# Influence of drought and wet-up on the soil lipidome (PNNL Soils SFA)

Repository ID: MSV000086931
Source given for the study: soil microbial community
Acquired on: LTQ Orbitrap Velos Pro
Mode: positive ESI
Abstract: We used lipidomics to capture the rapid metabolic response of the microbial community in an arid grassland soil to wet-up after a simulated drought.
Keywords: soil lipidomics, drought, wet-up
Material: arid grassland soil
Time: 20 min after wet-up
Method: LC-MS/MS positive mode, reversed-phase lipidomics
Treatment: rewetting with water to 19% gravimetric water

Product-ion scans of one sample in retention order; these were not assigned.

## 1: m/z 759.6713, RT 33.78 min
mz:95.086 int:3, mz:111.980 int:4, mz:257.117 int:4, mz:275.234 int:3, mz:384.325 int:100, mz:401.351 int:92
mz:440.525 int:4, mz:527.921 int:3, mz:582.634 int:4, mz:659.016 int:4, mz:665.597 int:33, mz:753.032 int:4

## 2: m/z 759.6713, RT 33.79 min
mz:665.670 int:31, mz:683.685 int:42, mz:684.403 int:1, mz:701.661 int:100, mz:702.444 int:3, mz:741.636 int:1

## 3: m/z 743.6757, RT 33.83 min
mz:120.877 int:4, mz:146.089 int:4, mz:221.047 int:22, mz:237.042 int:9, mz:239.057 int:6, mz:264.156 int:5
mz:314.114 int:11, mz:355.739 int:5, mz:383.184 int:18, mz:384.324 int:44, mz:386.341 int:58, mz:401.352 int:22
mz:403.367 int:23, mz:577.240 int:9, mz:605.234 int:100, mz:606.241 int:6, mz:657.673 int:5, mz:674.303 int:72
mz:713.219 int:5, mz:725.365 int:8

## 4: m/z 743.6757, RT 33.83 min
mz:659.275 int:1, mz:667.631 int:69, mz:674.411 int:14, mz:675.357 int:5, mz:685.594 int:100, mz:686.280 int:3
mz:687.311 int:2, mz:725.521 int:10, mz:726.496 int:3

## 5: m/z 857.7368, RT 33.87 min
mz:95.085 int:2, mz:97.101 int:4, mz:109.101 int:3, mz:111.116 int:5, mz:151.075 int:16, mz:165.091 int:100
mz:175.075 int:28, mz:177.091 int:16, mz:179.106 int:42, mz:189.091 int:11, mz:191.070 int:3, mz:191.106 int:7
mz:203.106 int:5, mz:205.122 int:7, mz:217.122 int:6, mz:219.137 int:7, mz:231.137 int:3, mz:245.153 int:4
mz:311.127 int:3, mz:323.128 int:4, mz:324.130 int:4, mz:325.143 int:12, mz:326.146 int:9, mz:339.159 int:3
mz:367.191 int:3, mz:415.356 int:3, mz:429.371 int:3, mz:441.372 int:49, mz:443.387 int:13, mz:577.422 int:4
mz:578.425 int:5, mz:579.431 int:3, mz:589.423 int:3, mz:590.428 int:14, mz:591.434 int:23, mz:633.479 int:2

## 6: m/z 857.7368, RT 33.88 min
mz:177.058 int:2, mz:179.046 int:2, mz:189.010 int:3, mz:205.078 int:1, mz:245.155 int:1, mz:259.119 int:1
mz:325.122 int:4, mz:326.235 int:3, mz:327.102 int:2, mz:339.146 int:1, mz:385.308 int:1, mz:415.400 int:3
mz:417.284 int:3, mz:427.318 int:3, mz:429.459 int:4, mz:439.428 int:2, mz:441.352 int:100, mz:442.142 int:3
mz:443.373 int:21, mz:577.453 int:4, mz:578.536 int:2, mz:579.484 int:4, mz:589.520 int:5, mz:590.520 int:19
mz:591.452 int:85, mz:592.418 int:2, mz:593.511 int:12, mz:605.447 int:2, mz:633.479 int:2, mz:705.684 int:2
mz:789.461 int:3, mz:821.541 int:3, mz:829.802 int:5, mz:839.147 int:4, mz:839.761 int:15, mz:840.602 int:5

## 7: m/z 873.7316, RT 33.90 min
mz:455.306 int:2, mz:457.470 int:5, mz:574.832 int:2, mz:575.746 int:2, mz:576.714 int:3, mz:577.577 int:1
mz:589.477 int:6, mz:594.400 int:1, mz:595.488 int:5, mz:599.651 int:1, mz:600.592 int:3, mz:602.169 int:1
mz:606.837 int:5, mz:607.512 int:37, mz:717.691 int:2, mz:719.370 int:8, mz:720.370 int:2, mz:737.468 int:4
mz:747.774 int:2, mz:759.370 int:2, mz:787.381 int:8, mz:788.394 int:2, mz:804.390 int:4, mz:805.415 int:27
mz:806.439 int:5, mz:813.802 int:2, mz:815.519 int:2, mz:828.010 int:2, mz:829.531 int:3, mz:837.539 int:5
mz:838.825 int:5, mz:840.080 int:2, mz:841.067 int:1, mz:842.059 int:1, mz:855.728 int:100, mz:856.742 int:18

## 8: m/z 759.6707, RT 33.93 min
mz:665.645 int:30, mz:683.668 int:44, mz:701.647 int:100, mz:702.533 int:2

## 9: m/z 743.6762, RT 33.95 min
mz:90.024 int:5, mz:92.862 int:6, mz:103.017 int:5, mz:105.088 int:6, mz:119.957 int:6, mz:142.937 int:6
mz:143.859 int:5, mz:171.108 int:5, mz:193.015 int:12, mz:221.048 int:29, mz:237.042 int:19, mz:239.059 int:6
mz:295.913 int:6, mz:313.106 int:8, mz:383.182 int:21, mz:384.326 int:52, mz:386.052 int:6, mz:386.341 int:77
mz:401.353 int:26, mz:403.368 int:18, mz:449.220 int:6, mz:560.068 int:5, mz:577.240 int:15, mz:592.540 int:6
mz:605.235 int:100, mz:670.960 int:7, mz:674.304 int:85, mz:719.963 int:7, mz:726.325 int:9

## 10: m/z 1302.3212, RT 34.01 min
mz:557.741 int:6, mz:573.715 int:1, mz:575.645 int:3, mz:595.776 int:2, mz:597.737 int:5, mz:613.674 int:7
mz:615.737 int:16, mz:631.687 int:4, mz:633.800 int:4, mz:651.677 int:19, mz:653.733 int:1, mz:669.720 int:13
mz:671.776 int:3, mz:687.768 int:2, mz:689.776 int:6, mz:705.796 int:1, mz:707.699 int:16, mz:709.865 int:2
mz:725.744 int:29, mz:743.733 int:32, mz:854.770 int:2, mz:855.871 int:3, mz:999.983 int:2, mz:1003.904 int:2
mz:1005.067 int:1, mz:1017.876 int:2, mz:1210.320 int:8, mz:1226.347 int:2, mz:1228.316 int:39, mz:1246.340 int:7
mz:1248.350 int:2, mz:1256.175 int:2, mz:1265.720 int:1, mz:1266.383 int:9, mz:1284.340 int:100, mz:1285.171 int:3

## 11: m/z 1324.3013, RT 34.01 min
mz:1323.356 int:1, mz:1323.646 int:1, mz:1323.789 int:1, mz:1324.301 int:100, mz:1324.656 int:1

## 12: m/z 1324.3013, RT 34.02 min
mz:1324.613 int:100

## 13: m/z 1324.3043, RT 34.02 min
mz:1323.355 int:1, mz:1323.500 int:1, mz:1323.645 int:1, mz:1323.794 int:1, mz:1323.943 int:1, mz:1324.301 int:100
mz:1324.664 int:1
